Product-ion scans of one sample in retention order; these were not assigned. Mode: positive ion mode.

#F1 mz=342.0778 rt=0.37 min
140.0342 60
260.0246 67
278.0356 999
279.0388 49
296.0463 565
301.0515 619
319.0620 183

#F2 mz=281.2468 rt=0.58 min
55.0544 362
57.0700 408
67.0542 310
69.0698 999
71.0854 259
72.0807 344
81.0697 652
83.0853 961
93.0696 240
95.0853 787
97.1010 919
102.0912 221
107.0853 248
109.1009 523
111.1165 402
119.0852 281
121.1009 291
123.1165 244
133.1009 421
135.1167 253
136.0755 365
147.1165 371
149.1321 242
161.1321 294
165.1271 208
175.1478 224
245.2260 654
263.2358 403

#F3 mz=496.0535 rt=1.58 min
203.0010 246
221.0114 999
222.0146 51
239.0219 659
257.0327 117
265.0012 231
283.0117 799
284.0154 60
301.0221 153
455.0269 143
473.0376 167

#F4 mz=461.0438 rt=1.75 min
209.0180 387
236.9843 40
253.0076 999
272.0817 40
298.9834 81
358.0735 93
420.0733 244

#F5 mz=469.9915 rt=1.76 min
218.9731 44
236.9839 47
320.0123 42
345.9910 999
346.9946 132
364.0014 258
407.9912 328
408.9955 58
426.0019 46
469.9916 462

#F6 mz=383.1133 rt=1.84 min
130.0646 79
190.0859 60
247.0213 69
259.0201 287
289.0311 999
290.0353 269
291.0289 148
292.9701 49
301.0312 968
302.0328 313
303.0278 200
319.0418 214
323.1161 61
337.0508 44
351.1111 66

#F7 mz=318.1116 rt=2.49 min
102.0911 116
103.0943 40
229.0736 40
254.0698 103
272.0798 999
273.0841 68
290.0905 304
295.0960 75

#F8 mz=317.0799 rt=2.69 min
102.0911 148
123.1166 49
201.0429 46
235.0267 85
253.0376 999
254.0410 50
271.0482 745
272.0513 49
272.0799 100
276.0533 94

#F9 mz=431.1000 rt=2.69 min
201.0427 48
209.0484 49
214.1067 66
235.0262 76
253.0377 999
254.0410 71
271.0482 787
272.0513 49
276.0536 86
431.0997 142

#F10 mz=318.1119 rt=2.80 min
86.0964 63
253.0381 54
254.0685 110
255.0433 42
271.0477 52
272.0798 999
273.0544 40
273.0830 66
290.0903 309
295.0955 109

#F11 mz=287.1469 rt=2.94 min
69.0334 47
113.0594 665
151.0724 200
163.0723 999
165.0542 44
165.0880 56
181.0829 307
195.0984 121
195.1130 75
225.1089 160

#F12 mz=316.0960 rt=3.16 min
156.1379 100
158.9960 53
177.0066 92
234.0423 56
252.0534 158
270.0641 999
271.0676 63
283.1069 306
284.1100 88
288.0746 334
293.0800 134

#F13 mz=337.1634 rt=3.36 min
86.0961 253
99.0438 719
115.0386 167
119.0852 562
133.1008 647
143.0335 167
145.1008 162
147.1165 158
157.1007 187
161.0956 912
175.1113 646
177.1269 712
179.1062 940
191.1062 252
193.1218 439
195.1165 144
203.1061 402
221.1165 410
223.1109 140
237.1268 200
241.1217 322
255.1372 321
265.1215 216
273.1476 202
283.1321 393
301.1425 557
319.1530 377
337.1598 999

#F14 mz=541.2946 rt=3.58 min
151.0722 90
163.0722 334
165.0879 984
177.0879 596
195.0985 999
207.0984 628
239.1245 278
271.1507 54
283.1507 264
301.1607 79
315.1769 52

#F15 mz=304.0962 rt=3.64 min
113.0594 999
161.0956 59
203.1061 142
219.0646 42
225.1269 47
231.0646 246
232.0679 108
240.0531 124
257.0437 71
258.0645 900
259.0670 46
267.1371 49
276.0752 249
281.0802 152
285.1481 50

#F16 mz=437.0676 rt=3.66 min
287.0695 54
299.0694 999
300.0727 132
315.0645 46
316.0717 60
317.0796 65
437.0677 367

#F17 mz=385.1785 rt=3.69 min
121.0645 44
141.1019 47
156.1016 49
183.1126 117
229.1178 225
239.1384 279
240.1416 49
245.1505 202
261.1064 865
262.1091 40
267.1329 99
277.1421 43
323.1428 193
337.1585 999
338.1610 88
343.1627 209
344.1653 66

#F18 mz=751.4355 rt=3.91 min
247.1662 317
387.2129 999
388.2164 140

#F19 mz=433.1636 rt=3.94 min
229.0741 44
236.0575 42
254.0690 140
272.0798 999
273.0833 63
290.0903 287
295.0955 72
433.1631 745

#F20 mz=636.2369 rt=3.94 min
124.0390 52
180.1013 75
278.0493 188
439.1329 196
440.1363 37
442.0835 91
456.1492 60
457.1435 835
458.1458 128
472.1299 36
636.2371 999

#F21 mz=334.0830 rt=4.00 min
158.9735 105
176.9840 58
252.0301 78
270.0416 733
271.0444 54
288.0521 762
289.0551 54
293.0574 999
294.0603 89
311.0679 193
334.0838 192

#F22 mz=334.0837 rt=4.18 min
158.9735 114
161.0957 62
176.9841 53
252.0303 79
270.0416 805
271.0445 62
288.0521 896
289.0547 78
293.0575 999
294.0602 95
311.0680 218
317.1371 64
334.0836 149

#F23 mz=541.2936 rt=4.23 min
165.0879 141
177.0878 887
195.0985 196
207.0984 999
253.1402 50
269.1349 54
283.1506 636
301.1610 202
315.1765 46

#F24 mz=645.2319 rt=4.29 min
336.0030 166
345.0155 66
374.0547 49
392.0652 999
393.0681 101
448.1277 831
449.1305 110

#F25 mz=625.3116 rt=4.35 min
177.0879 52
207.0984 77
217.0804 342
249.1065 882
250.1097 47
261.1064 250
293.1324 187
325.1582 43
337.1586 825
338.1613 67
367.1690 134
369.1846 308
399.1950 60
531.2500 126
563.2754 999
564.2778 136
595.3023 306
596.3027 42
625.3114 47

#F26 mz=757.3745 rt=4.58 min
203.1037 61
343.1504 195
401.1935 45
437.2145 999
438.2176 148

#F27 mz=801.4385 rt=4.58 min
247.1661 314
387.2132 999
388.2165 145
434.2059 41
437.2144 539
438.2175 84

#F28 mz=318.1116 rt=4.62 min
161.0956 94
179.1061 146
254.0689 119
255.1372 43
272.0798 999
273.0834 56
277.0849 63
283.1323 54
287.0179 179
290.0903 273
295.0956 219
301.1422 52

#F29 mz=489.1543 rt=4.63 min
336.0028 197
345.0156 102
374.0548 55
391.0570 49
392.0650 999
393.0679 112
448.1276 611
449.1306 94

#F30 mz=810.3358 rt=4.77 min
204.1504 83
228.0591 62
272.0481 84
274.0641 279
276.0799 347
290.0590 93
292.0743 68
294.0903 295
307.0128 324
308.0698 111
317.1060 74
335.0078 185
352.1114 125
363.0741 91
370.1209 107
380.1079 85
391.0700 540
392.0691 381
398.1159 334
416.1267 812
417.1299 124
432.0953 81
448.1276 165
455.1743 87
473.1843 671
474.1875 119
613.2305 999
614.2335 204

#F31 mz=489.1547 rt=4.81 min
336.0028 203
345.0154 100
374.0547 53
392.0649 999
393.0678 109
448.1274 681
449.1306 95

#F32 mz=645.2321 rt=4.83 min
336.0031 171
345.0157 72
374.0545 53
392.0652 999
393.0678 92
448.1277 644
449.1307 72

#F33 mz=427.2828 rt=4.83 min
85.0646 116
93.0696 62
95.0853 87
107.0852 76
109.0646 95
109.1010 63
113.0595 87
119.0853 62
121.0645 155
123.0801 96
137.0958 82
145.1008 94
157.1007 84
159.1163 86
165.0905 84
179.1064 96
211.1476 74
229.1582 214
249.1636 101
267.1737 205
269.1893 86
285.1842 139
287.1610 203
313.2153 187
391.2620 147
409.2725 999
410.2756 189
427.2802 515

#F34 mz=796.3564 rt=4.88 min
230.0744 53
242.0744 53
258.0694 45
262.1007 100
307.0132 120
335.0072 81
336.0035 136
374.0593 46
384.1369 62
391.0701 289
392.0670 999
393.0691 145
402.1476 152
429.1950 125
448.1278 624
449.1306 124
459.2054 466
460.2093 80
569.2438 63
599.2521 753
600.2559 185

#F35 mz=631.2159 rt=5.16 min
334.9959 45
336.0029 150
345.0156 114
360.0387 58
378.0497 999
379.0525 104
392.0655 666
393.0688 61
434.1122 967
435.1154 121
448.1279 442
449.1309 52

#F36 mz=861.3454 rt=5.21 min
280.1816 41
308.1758 49
336.0027 100
392.0652 705
393.0679 80
401.0536 45
411.0622 45
413.0779 147
448.1276 579
449.1304 76
531.1941 72
546.2177 45
547.2040 41
559.1873 71
563.1945 42
574.2105 999
575.2135 207
602.2056 138
620.2154 78
664.2420 471
665.2445 101

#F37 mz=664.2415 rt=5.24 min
280.1815 46
308.1756 46
328.0128 52
401.0540 65
411.0619 85
413.0780 207
531.1938 99
546.2172 57
547.2029 48
559.1878 94
563.1951 43
574.2106 999
575.2136 194
602.2057 109
664.2421 169

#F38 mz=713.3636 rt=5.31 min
177.0879 130
207.0984 147
261.1064 85
337.1585 535
338.1614 45
369.1846 218
413.2105 126
651.3275 999
652.3298 176
683.3530 125

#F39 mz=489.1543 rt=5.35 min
336.0029 218
345.0155 104
350.0546 41
374.0547 57
392.0650 999
393.0679 111
448.1274 616
449.1306 80

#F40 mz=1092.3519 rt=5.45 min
336.0027 182
345.0154 77
374.0546 47
392.0649 999
393.0677 94
448.1273 937
449.1304 111

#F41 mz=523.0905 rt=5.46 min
345.0042 54
346.0120 43
362.0071 148
363.0138 58
397.0241 47
411.0133 82
424.0099 32
428.0170 45
466.0206 56
467.0284 671
468.0311 96
523.0911 999

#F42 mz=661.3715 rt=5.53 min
163.0721 48
177.0878 865
207.0983 999
208.1017 52
239.1244 40
253.1400 59
269.1347 41
283.1505 654
284.1534 50
301.1609 154
315.1767 65

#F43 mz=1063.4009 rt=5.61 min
392.0650 188
419.1741 999
420.1769 105
448.1273 178

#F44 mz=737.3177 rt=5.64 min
419.1743 999
420.1747 121
540.2159 180

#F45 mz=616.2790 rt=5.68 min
419.1744 999
420.1776 100

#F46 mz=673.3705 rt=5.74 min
177.0877 999
207.0982 875
253.1399 44
283.1504 393
301.1608 86

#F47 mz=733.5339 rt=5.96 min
60.0445 637
177.0878 97
207.0984 90
282.2785 189
300.2888 219
318.2993 999
319.3026 118

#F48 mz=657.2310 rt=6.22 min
336.0027 126
345.0167 44
392.0653 999
393.0685 81
448.1278 799
449.1309 97

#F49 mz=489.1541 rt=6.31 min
336.0030 217
345.0156 98
374.0547 54
392.0652 999
393.0681 118
448.1278 592
449.1308 89

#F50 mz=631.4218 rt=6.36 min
263.1310 98
281.1417 235
304.1572 47
317.1776 91
335.1882 999
336.1915 80
353.1988 272
376.2146 241

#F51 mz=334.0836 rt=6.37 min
158.9736 105
176.9842 53
252.0305 72
270.0417 697
271.0439 49
288.0522 754
289.0548 59
293.0575 999
294.0606 106
311.0681 244
334.0837 403

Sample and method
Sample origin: Alternaria
Instrument: Q Exactive
This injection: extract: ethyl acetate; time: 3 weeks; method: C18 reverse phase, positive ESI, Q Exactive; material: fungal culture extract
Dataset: Chemical and Genetic Fungal Diversity
Repository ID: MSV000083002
